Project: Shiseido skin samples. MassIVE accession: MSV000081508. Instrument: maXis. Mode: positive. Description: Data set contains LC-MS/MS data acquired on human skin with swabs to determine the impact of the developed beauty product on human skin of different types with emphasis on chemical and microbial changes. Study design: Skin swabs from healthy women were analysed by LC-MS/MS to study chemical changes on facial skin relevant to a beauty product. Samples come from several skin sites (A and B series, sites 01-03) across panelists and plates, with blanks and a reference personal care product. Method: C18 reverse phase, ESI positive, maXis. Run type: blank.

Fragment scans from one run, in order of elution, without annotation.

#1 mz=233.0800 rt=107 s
ms2 = [(173.929, 5.25), (195.916, 4.26), (197.068, 3.68), (198.931, 6.77), (202.923, 3.28), (207.054, 6.02), (215.026, 4.76), (217.943, 5.61), (230.923, 5.21), (233.079, 100.00)]

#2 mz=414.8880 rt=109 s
ms2 = [(314.854, 41.70), (329.865, 32.32), (332.855, 53.76), (334.869, 32.03), (336.956, 36.55), (350.877, 50.73), (372.349, 35.03), (380.865, 42.29), (396.886, 52.59), (414.892, 100.00)]

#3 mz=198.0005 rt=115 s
ms2 = [(138.963, 38.31), (156.972, 64.55), (157.945, 78.03), (160.948, 60.99), (174.971, 68.07), (177.092, 100.00), (188.069, 56.01)]

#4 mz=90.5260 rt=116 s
ms2 = [(79.017, 25.22), (88.023, 100.00)]

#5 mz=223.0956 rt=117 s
ms2 = [(156.026, 8.80), (169.023, 8.35), (175.940, 11.13), (178.928, 8.71), (182.937, 8.08), (202.950, 7.36), (206.928, 7.63), (207.062, 7.45), (209.956, 8.62), (223.092, 100.00)]

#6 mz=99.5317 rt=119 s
ms2 = [(79.015, 49.19), (80.992, 33.76), (88.023, 50.83), (97.028, 100.00)]

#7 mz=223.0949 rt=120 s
ms2 = [(182.985, 8.00), (192.034, 7.12), (193.942, 8.97), (194.944, 6.77), (197.018, 10.28), (198.966, 8.00), (200.971, 8.35), (202.936, 9.93), (207.142, 7.12), (223.095, 100.00)]

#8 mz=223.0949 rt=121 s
ms2 = [(107.067, 7.29), (111.982, 8.23), (163.959, 4.63), (164.926, 7.98), (166.090, 6.52), (172.974, 9.00), (211.061, 11.41), (214.029, 4.63), (220.893, 1.63), (223.096, 100.00)]

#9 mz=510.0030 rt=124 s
ms2 = [(290.077, 22.03), (386.474, 18.84), (388.345, 18.64), (450.137, 21.28), (451.992, 22.97), (471.341, 19.58), (498.495, 61.38), (501.100, 17.70), (507.501, 100.00), (507.993, 21.09)]

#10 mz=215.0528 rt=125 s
ms2 = [(139.037, 100.00), (164.959, 22.31), (174.014, 35.08), (179.003, 28.42), (183.026, 35.08), (192.035, 66.06), (193.039, 28.69), (199.947, 31.30), (202.945, 24.06), (205.011, 22.31)]

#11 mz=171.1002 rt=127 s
ms2 = [(116.983, 8.95), (120.981, 5.39), (121.063, 9.05), (133.985, 7.51), (142.989, 11.46), (148.019, 8.95), (151.989, 10.30), (153.091, 11.93), (171.099, 100.00)]

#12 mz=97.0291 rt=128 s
ms2 = [(78.997, 100.00)]

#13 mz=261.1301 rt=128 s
ms2 = [(167.070, 3.84), (175.037, 4.43), (176.895, 3.79), (185.077, 7.78), (207.059, 4.28), (213.020, 5.84), (214.907, 5.11), (250.025, 4.28), (251.918, 4.18), (261.128, 100.00)]

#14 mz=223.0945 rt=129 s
ms2 = [(97.966, 7.89), (99.042, 13.71), (134.013, 10.19), (179.071, 9.71), (182.010, 15.42), (183.931, 12.99), (184.936, 12.62), (188.042, 8.74), (205.967, 12.99), (223.095, 100.00)]

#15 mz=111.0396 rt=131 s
ms2 = [(79.019, 100.00), (87.008, 30.49), (88.022, 83.84), (97.029, 36.89), (100.030, 26.51)]

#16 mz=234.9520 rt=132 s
ms2 = [(109.037, 7.28), (185.083, 15.52), (185.938, 7.60), (211.057, 25.02), (216.941, 10.21), (218.083, 9.03), (220.058, 7.20), (222.082, 8.39), (224.083, 8.15), (234.952, 100.00)]

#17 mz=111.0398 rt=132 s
ms2 = [(79.013, 67.45), (87.003, 73.18), (88.022, 100.00), (96.967, 20.33), (97.027, 86.98), (100.023, 86.98), (100.091, 30.08)]

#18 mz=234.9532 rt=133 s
ms2 = [(170.959, 7.39), (180.928, 9.78), (183.061, 13.51), (185.081, 7.81), (198.929, 18.79), (207.052, 8.16), (211.054, 13.79), (216.942, 9.01), (220.063, 13.79), (234.951, 100.00)]

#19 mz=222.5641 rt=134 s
ms2 = [(89.073, 67.16), (171.008, 76.35), (183.071, 51.92), (184.077, 69.47), (184.939, 69.47), (185.976, 58.75), (193.948, 82.45), (206.980, 60.29), (210.098, 100.00), (216.972, 66.39)]

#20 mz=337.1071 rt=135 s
ms2 = [(167.928, 11.17), (232.936, 10.18), (235.054, 10.36), (270.880, 14.60), (274.898, 13.06), (306.905, 14.50), (310.912, 12.25), (318.912, 10.81), (326.925, 11.53), (337.106, 100.00)]

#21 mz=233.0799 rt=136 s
ms2 = [(148.125, 11.57), (166.927, 16.13), (183.935, 14.95), (191.042, 16.24), (207.053, 17.53), (208.925, 17.64), (214.950, 12.15), (216.941, 39.48), (229.078, 12.85), (233.079, 100.00)]

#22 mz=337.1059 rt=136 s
ms2 = [(222.887, 11.61), (264.866, 12.23), (267.120, 10.69), (272.888, 11.20), (274.912, 11.10), (308.910, 17.98), (312.019, 11.00), (317.992, 12.34), (318.905, 14.28), (337.105, 100.00)]

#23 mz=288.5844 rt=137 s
ms2 = [(169.049, 45.24), (185.082, 49.56), (223.051, 37.74), (235.884, 42.36), (248.942, 36.89), (259.061, 52.44), (259.183, 37.18), (268.069, 100.00), (269.073, 36.89), (277.083, 38.62)]

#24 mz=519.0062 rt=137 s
ms2 = [(259.062, 16.94), (315.931, 16.11), (346.036, 23.47), (386.017, 18.19), (395.487, 16.94), (415.280, 14.44), (442.496, 14.86), (472.902, 15.83), (498.494, 30.57), (507.499, 100.00)]

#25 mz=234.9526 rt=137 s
ms2 = [(128.980, 7.17), (192.067, 7.47), (198.925, 11.25), (212.916, 6.40), (213.079, 6.70), (216.945, 7.70), (217.944, 10.86), (220.093, 6.85), (233.074, 8.94), (234.952, 100.00)]

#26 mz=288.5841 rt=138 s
ms2 = [(185.076, 35.33), (204.926, 22.11), (214.046, 27.69), (259.068, 39.45), (261.020, 27.08), (264.913, 27.69), (268.067, 94.82), (269.050, 26.03), (275.927, 22.52), (277.074, 100.00)]

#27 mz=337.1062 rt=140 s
ms2 = [(237.928, 11.74), (242.958, 12.55), (247.059, 11.52), (288.892, 12.43), (302.856, 13.34), (308.941, 11.74), (314.987, 11.98), (319.013, 12.08), (335.279, 11.63), (337.106, 100.00)]

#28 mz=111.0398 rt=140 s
ms2 = [(79.016, 39.23), (88.023, 100.00), (91.025, 43.53), (96.011, 38.35), (97.029, 50.44), (99.013, 48.27), (108.022, 53.86), (109.034, 73.73)]

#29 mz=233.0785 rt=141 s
ms2 = [(150.067, 10.43), (175.934, 13.99), (181.099, 14.10), (183.912, 10.77), (196.051, 11.88), (198.926, 17.20), (207.131, 10.43), (222.082, 11.65), (224.059, 10.43), (233.081, 100.00)]

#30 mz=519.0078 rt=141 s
ms2 = [(316.209, 33.03), (430.878, 31.79), (444.778, 38.94), (463.451, 40.50), (464.781, 37.38), (484.923, 34.28), (486.138, 37.38), (504.305, 33.96), (507.502, 100.00), (516.513, 49.54)]

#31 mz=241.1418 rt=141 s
ms2 = [(89.059, 8.36), (123.082, 9.88), (165.947, 9.55), (182.076, 8.44), (183.956, 10.83), (193.945, 8.92), (194.911, 10.51), (222.046, 10.51), (230.932, 14.09), (241.141, 100.00)]

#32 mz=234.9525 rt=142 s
ms2 = [(177.003, 15.81), (194.111, 6.84), (198.927, 8.70), (199.929, 9.41), (205.923, 11.36), (208.925, 12.43), (213.079, 10.48), (216.940, 23.89), (225.065, 8.44), (234.951, 100.00)]

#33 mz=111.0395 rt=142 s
ms2 = [(79.016, 91.06), (87.004, 86.57), (91.026, 52.25), (97.030, 100.00), (99.013, 61.96)]

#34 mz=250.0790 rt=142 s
ms2 = [(163.968, 28.17), (187.932, 31.01), (199.925, 29.47), (204.915, 29.69), (221.937, 43.46), (230.930, 35.16), (231.935, 28.39), (232.918, 28.83), (234.949, 32.32), (250.078, 100.00)]

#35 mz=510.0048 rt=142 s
ms2 = [(207.018, 23.10), (232.935, 27.00), (442.491, 23.71), (454.940, 29.49), (498.501, 36.08), (499.000, 33.20), (499.494, 31.13), (504.946, 27.42), (507.502, 100.00), (508.002, 25.98)]

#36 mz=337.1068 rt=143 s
ms2 = [(87.044, 54.35), (258.939, 55.73), (272.886, 54.81), (282.908, 44.68), (308.909, 100.00), (318.913, 59.00), (319.975, 54.81), (320.902, 45.14), (326.919, 49.77), (328.044, 44.68)]

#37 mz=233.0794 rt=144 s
ms2 = [(121.102, 13.85), (164.075, 15.37), (179.037, 15.37), (198.933, 17.83), (213.933, 17.97), (216.942, 28.39), (217.941, 13.85), (218.083, 14.82), (223.927, 15.77), (233.079, 100.00)]

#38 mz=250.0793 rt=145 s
ms2 = [(107.052, 36.06), (158.927, 24.58), (173.013, 19.76), (186.917, 20.06), (193.063, 57.03), (194.045, 22.02), (214.918, 20.67), (219.015, 19.60), (232.927, 35.30), (250.078, 100.00)]

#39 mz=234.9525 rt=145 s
ms2 = [(143.033, 7.07), (158.996, 9.91), (193.949, 7.76), (197.908, 6.60), (200.951, 13.44), (207.089, 6.92), (208.930, 6.76), (216.949, 12.83), (233.082, 6.84), (234.951, 100.00)]

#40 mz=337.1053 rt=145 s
ms2 = [(193.064, 10.47), (195.101, 9.64), (244.981, 12.88), (250.077, 17.54), (289.992, 10.64), (295.083, 10.81), (301.086, 9.89), (314.934, 10.22), (318.904, 13.64), (337.102, 100.00)]

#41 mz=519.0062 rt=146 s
ms2 = [(183.063, 25.59), (284.894, 24.17), (438.464, 32.69), (451.993, 27.49), (456.220, 28.44), (498.498, 32.69), (498.652, 26.78), (507.504, 100.00), (508.000, 69.92), (512.807, 33.42)]

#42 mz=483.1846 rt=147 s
ms2 = [(271.046, 8.58), (314.847, 10.38), (368.893, 11.48), (392.836, 13.70), (394.847, 9.55), (410.840, 12.79), (428.856, 12.31), (446.868, 14.59), (464.871, 17.70), (483.182, 100.00)]

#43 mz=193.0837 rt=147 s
ms2 = [(134.945, 15.44), (157.038, 18.57), (159.032, 15.08), (170.032, 20.03), (172.054, 16.91), (174.938, 15.08), (174.984, 57.91), (175.084, 13.23), (176.980, 100.00), (193.083, 97.07)]

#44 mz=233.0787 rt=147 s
ms2 = [(95.083, 12.27), (125.095, 12.88), (147.115, 12.88), (171.121, 17.69), (172.967, 13.96), (190.006, 15.88), (195.013, 10.35), (198.933, 16.60), (214.931, 10.83), (233.079, 100.00)]

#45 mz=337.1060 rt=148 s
ms2 = [(212.846, 52.12), (250.084, 76.04), (289.059, 49.79), (291.968, 49.79), (292.915, 70.43), (316.082, 52.12), (320.884, 100.00), (321.895, 52.60), (328.876, 83.57), (335.187, 77.96)]

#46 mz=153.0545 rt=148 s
ms2 = [(106.963, 15.53), (106.988, 7.87), (125.004, 35.52), (126.059, 22.56), (129.095, 15.11), (135.000, 18.30), (139.027, 19.15), (142.988, 15.75), (153.056, 100.00)]

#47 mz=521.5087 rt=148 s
ms2 = [(160.119, 16.66), (301.847, 17.63), (321.926, 19.07), (367.335, 18.59), (391.923, 16.82), (496.817, 17.63), (498.492, 54.49), (507.503, 100.00), (508.499, 19.23), (519.520, 16.66)]

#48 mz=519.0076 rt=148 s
ms2 = [(283.145, 23.71), (284.026, 22.35), (398.112, 21.45), (463.839, 24.38), (481.476, 25.95), (482.940, 24.16), (498.486, 100.00), (507.516, 43.33), (507.993, 27.54), (510.001, 21.00)]

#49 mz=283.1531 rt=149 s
ms2 = [(186.939, 6.95), (190.894, 6.83), (249.911, 5.02), (262.906, 7.24), (263.907, 5.26), (265.142, 16.93), (266.132, 5.49), (266.958, 7.24), (281.137, 18.44), (283.154, 100.00)]

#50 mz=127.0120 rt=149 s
ms2 = [(99.007, 100.00), (108.986, 75.00), (118.006, 64.99)]

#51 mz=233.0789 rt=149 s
ms2 = [(105.034, 12.73), (143.025, 17.14), (152.027, 17.02), (176.938, 10.78), (190.125, 11.04), (193.083, 10.52), (208.958, 11.43), (220.941, 13.50), (227.964, 9.87), (233.078, 100.00)]

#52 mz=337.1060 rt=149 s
ms2 = [(97.030, 17.80), (159.072, 12.71), (194.909, 12.18), (252.870, 12.18), (283.053, 11.97), (297.920, 13.88), (298.914, 11.55), (308.917, 11.55), (328.892, 16.10), (337.106, 100.00)]

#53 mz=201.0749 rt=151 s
ms2 = [(155.921, 22.22), (156.976, 7.66), (161.053, 16.52), (164.965, 4.50), (171.061, 10.21), (183.061, 10.36), (183.094, 19.07), (184.964, 7.06), (188.069, 10.96), (201.075, 100.00)]

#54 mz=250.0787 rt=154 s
ms2 = [(85.027, 3.67), (107.050, 12.96), (133.051, 8.41), (184.058, 10.04), (193.063, 20.69), (201.009, 6.25), (219.015, 6.94), (221.050, 5.22), (237.024, 9.44), (250.078, 100.00)]

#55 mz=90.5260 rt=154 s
ms2 = [(88.023, 100.00), (89.022, 28.83)]

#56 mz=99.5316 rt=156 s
ms2 = [(78.998, 22.01), (79.018, 55.32), (80.990, 13.94), (88.003, 27.22), (88.023, 100.00), (91.027, 18.08), (97.027, 34.42)]

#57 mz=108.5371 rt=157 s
ms2 = [(87.005, 82.37), (88.022, 64.06), (89.000, 42.97), (89.963, 83.11), (90.948, 100.00), (97.029, 94.38)]

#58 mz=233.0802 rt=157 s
ms2 = [(83.089, 8.97), (158.996, 7.08), (177.920, 8.28), (198.929, 19.74), (203.064, 13.85), (213.925, 9.57), (215.014, 6.68), (225.060, 13.26), (230.943, 5.78), (233.079, 100.00)]

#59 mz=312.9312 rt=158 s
ms2 = [(201.005, 28.61), (257.920, 35.84), (261.096, 31.01), (266.914, 33.42), (276.920, 67.09), (292.891, 30.22), (294.920, 66.85), (295.043, 31.27), (295.915, 37.96), (312.930, 100.00)]

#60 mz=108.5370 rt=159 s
ms2 = [(85.932, 16.24), (96.010, 100.00)]

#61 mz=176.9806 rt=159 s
ms2 = [(97.993, 9.30), (127.072, 8.73), (133.075, 15.65), (142.986, 9.30), (157.070, 9.20), (159.033, 9.96), (171.074, 9.30), (172.054, 11.19), (173.982, 8.73), (176.981, 100.00)]

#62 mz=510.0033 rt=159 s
ms2 = [(175.077, 22.74), (304.850, 18.69), (314.886, 20.04), (333.837, 21.78), (338.886, 23.32), (338.979, 17.53), (434.788, 20.62), (457.323, 22.16), (498.493, 61.67), (507.499, 100.00)]

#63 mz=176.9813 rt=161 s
ms2 = [(95.084, 10.12), (113.099, 9.03), (129.959, 9.82), (133.970, 8.93), (140.960, 16.56), (148.025, 9.12), (149.055, 9.72), (164.966, 11.51), (166.075, 13.29), (176.979, 100.00)]

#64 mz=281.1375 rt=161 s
ms2 = [(160.047, 17.87), (178.067, 26.32), (203.915, 25.12), (222.903, 24.62), (223.146, 16.53), (232.075, 19.23), (243.908, 24.45), (269.923, 17.71), (270.914, 20.74), (281.138, 100.00)]

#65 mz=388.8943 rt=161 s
ms2 = [(207.066, 45.73), (278.925, 24.71), (298.837, 23.73), (334.865, 30.54), (350.874, 31.13), (354.878, 41.43), (368.877, 50.78), (370.884, 27.44), (372.876, 30.74), (388.891, 100.00)]

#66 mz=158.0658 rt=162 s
ms2 = [(84.962, 50.63), (115.971, 59.57), (116.969, 62.11), (117.962, 34.47), (126.043, 42.55), (133.982, 100.00), (134.978, 54.49), (141.962, 30.22), (142.993, 33.62), (145.973, 48.51)]

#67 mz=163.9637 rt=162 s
ms2 = [(118.947, 75.33), (126.995, 100.00), (133.981, 63.40), (137.980, 76.75), (145.019, 70.40)]

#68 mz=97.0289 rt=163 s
ms2 = [(78.995, 100.00)]

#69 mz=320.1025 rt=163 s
ms2 = [(158.996, 16.17), (167.071, 19.42), (177.008, 11.30), (181.083, 11.17), (219.106, 11.43), (231.102, 11.43), (249.113, 29.93), (250.116, 14.61), (271.056, 21.75), (320.103, 100.00)]

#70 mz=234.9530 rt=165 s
ms2 = [(138.014, 11.44), (171.932, 13.96), (181.049, 15.43), (198.929, 13.56), (200.124, 11.44), (201.087, 9.05), (212.922, 15.30), (217.071, 10.11), (219.098, 9.70), (234.953, 100.00)]

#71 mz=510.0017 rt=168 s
ms2 = [(395.487, 13.01), (449.188, 13.21), (458.519, 12.82), (461.557, 12.62), (476.824, 16.15), (498.497, 26.32), (499.480, 12.23), (507.497, 100.00), (508.007, 21.03), (508.496, 18.59)]

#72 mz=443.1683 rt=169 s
ms2 = [(173.082, 10.94), (270.996, 7.81), (287.990, 7.98), (288.925, 8.68), (330.792, 8.76), (346.855, 7.81), (363.813, 8.33), (367.178, 9.20), (395.872, 8.07), (443.167, 100.00)]

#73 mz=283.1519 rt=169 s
ms2 = [(123.040, 42.33), (167.068, 24.23), (181.051, 31.13), (182.011, 18.41), (182.052, 20.56), (203.061, 18.41), (264.040, 18.10), (267.910, 18.71), (281.132, 28.83), (283.151, 100.00)]

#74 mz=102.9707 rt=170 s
ms2 = [(84.960, 100.00), (86.868, 5.71), (88.024, 92.48), (97.028, 17.30), (97.134, 4.36), (98.029, 23.61), (100.034, 12.03), (102.972, 11.88)]

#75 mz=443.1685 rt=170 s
ms2 = [(147.027, 9.54), (267.922, 8.04), (312.837, 15.86), (314.002, 7.67), (344.120, 7.59), (377.002, 6.46), (415.123, 6.54), (417.140, 8.04), (441.295, 9.24), (443.169, 100.00)]

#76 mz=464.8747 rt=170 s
ms2 = [(314.848, 30.93), (356.806, 22.67), (368.885, 34.11), (374.822, 50.10), (392.833, 27.08), (405.166, 23.02), (428.854, 100.00), (446.857, 88.04), (447.865, 51.51), (464.877, 42.70)]

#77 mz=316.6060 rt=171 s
ms2 = [(158.997, 72.66), (163.966, 38.38), (167.069, 39.23), (173.062, 53.47), (181.050, 59.03), (224.887, 43.31), (248.078, 42.72), (296.089, 40.11), (305.094, 100.00), (314.113, 59.03)]

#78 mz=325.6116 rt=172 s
ms2 = [(125.093, 66.50), (249.116, 81.20), (266.977, 59.38), (269.922, 62.45), (271.046, 69.04), (299.016, 57.37), (305.099, 100.00), (306.907, 74.61), (308.904, 64.45), (314.103, 54.30)]

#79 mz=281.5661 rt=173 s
ms2 = [(170.998, 8.32), (181.049, 100.00), (181.982, 8.42), (182.054, 12.36), (201.005, 10.78), (219.018, 16.35), (237.025, 22.69), (241.942, 16.44), (270.058, 11.52), (279.064, 16.30)]

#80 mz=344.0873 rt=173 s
ms2 = [(181.050, 100.00), (185.159, 32.81), (237.079, 37.16), (249.102, 41.48), (249.121, 54.20), (265.147, 35.60), (271.047, 33.13), (305.100, 50.49), (318.876, 63.13), (336.144, 38.09)]

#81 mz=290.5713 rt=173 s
ms2 = [(181.048, 100.00), (182.055, 31.05), (210.992, 11.06), (217.121, 14.99), (219.021, 11.33), (237.029, 15.08), (252.906, 11.15), (266.954, 16.05), (270.064, 16.59), (279.061, 31.67)]

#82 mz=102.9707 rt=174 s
ms2 = [(82.536, 16.19), (84.960, 100.00), (93.987, 23.28), (97.024, 14.72)]

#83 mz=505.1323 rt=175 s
ms2 = [(249.080, 36.25), (284.858, 39.18), (340.891, 28.96), (363.333, 30.42), (441.100, 28.22), (442.827, 29.93), (443.170, 67.38), (447.131, 34.55), (450.870, 29.44), (505.139, 100.00)]

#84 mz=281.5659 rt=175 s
ms2 = [(123.042, 65.09), (151.041, 53.99), (181.048, 93.15), (212.924, 64.59), (220.084, 52.92), (236.050, 55.03), (237.030, 74.61), (257.087, 100.00), (270.918, 84.17), (278.925, 52.92)]

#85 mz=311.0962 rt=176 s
ms2 = [(163.078, 26.39), (172.969, 22.62), (181.053, 39.01), (225.890, 23.06), (232.050, 34.16), (283.889, 28.61), (292.938, 29.27), (293.927, 26.39), (294.915, 44.80), (309.172, 100.00)]

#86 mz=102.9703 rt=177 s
ms2 = [(79.018, 18.01), (84.961, 100.00), (97.032, 10.41)]

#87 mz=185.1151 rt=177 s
ms2 = [(109.100, 13.21), (115.004, 15.17), (115.965, 10.48), (124.976, 11.03), (133.977, 29.03), (134.943, 11.13), (139.035, 10.15), (175.953, 11.13), (175.984, 12.55), (185.117, 100.00)]

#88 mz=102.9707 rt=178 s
ms2 = [(79.021, 13.23), (84.959, 100.00), (88.022, 11.01), (102.973, 47.44)]

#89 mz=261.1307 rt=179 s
ms2 = [(153.064, 4.47), (164.926, 2.01), (177.032, 6.41), (209.156, 5.57), (221.925, 7.45), (222.999, 5.18), (225.155, 5.05), (227.107, 4.60), (250.950, 3.69), (261.132, 100.00)]

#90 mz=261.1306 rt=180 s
ms2 = [(192.910, 3.80), (214.099, 3.63), (220.921, 3.88), (239.923, 3.63), (241.043, 3.80), (245.068, 5.64), (249.083, 3.51), (253.057, 3.59), (257.027, 3.63), (261.131, 100.00)]

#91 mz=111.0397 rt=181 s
ms2 = [(76.058, 4.86), (88.023, 100.00), (100.036, 24.87)]

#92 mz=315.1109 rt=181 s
ms2 = [(167.071, 30.76), (195.041, 23.07), (209.009, 23.93), (240.078, 63.92), (252.083, 23.07), (288.093, 27.86), (289.112, 25.98), (297.096, 100.00), (312.932, 34.18), (315.109, 29.57)]

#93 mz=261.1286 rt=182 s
ms2 = [(143.106, 3.59), (149.097, 3.15), (203.070, 3.24), (211.957, 8.25), (225.071, 4.06), (240.098, 4.19), (245.136, 9.63), (248.941, 4.58), (257.098, 2.98), (261.131, 100.00)]

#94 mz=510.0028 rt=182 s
ms2 = [(181.051, 37.79), (434.161, 50.59), (443.031, 36.60), (451.497, 49.71), (480.472, 36.60), (496.798, 31.54), (498.491, 100.00), (498.978, 33.94), (507.490, 66.94), (507.983, 66.65)]

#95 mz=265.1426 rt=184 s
ms2 = [(203.057, 5.39), (207.064, 4.21), (207.104, 8.45), (232.934, 4.33), (235.087, 5.80), (247.109, 4.49), (248.901, 4.90), (249.067, 7.92), (249.115, 5.27), (265.141, 100.00)]

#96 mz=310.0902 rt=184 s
ms2 = [(97.028, 43.12), (183.061, 36.27), (219.020, 31.32), (227.030, 39.27), (238.014, 33.24), (270.910, 45.05), (283.050, 39.54), (290.900, 44.22), (295.086, 62.63), (310.087, 100.00)]

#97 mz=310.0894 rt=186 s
ms2 = [(166.903, 46.98), (167.072, 54.76), (238.068, 46.30), (245.072, 62.19), (263.080, 100.00), (286.936, 39.94), (287.932, 37.46), (291.154, 68.17), (293.111, 57.59), (308.150, 43.47)]

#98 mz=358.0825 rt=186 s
ms2 = [(167.067, 26.61), (175.149, 12.76), (194.093, 11.78), (219.083, 13.95), (256.080, 12.98), (258.867, 12.10), (310.090, 100.00), (319.094, 23.67), (338.914, 11.67), (353.124, 12.32)]

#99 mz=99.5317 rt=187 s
ms2 = [(79.019, 100.00), (81.014, 21.73), (85.105, 25.20), (88.023, 74.61), (97.014, 20.39), (97.027, 60.40)]

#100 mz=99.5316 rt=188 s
ms2 = [(79.017, 11.46), (80.995, 19.35), (82.012, 10.22), (87.003, 15.01), (87.999, 4.49), (88.022, 73.39), (96.007, 16.56), (97.027, 100.00)]
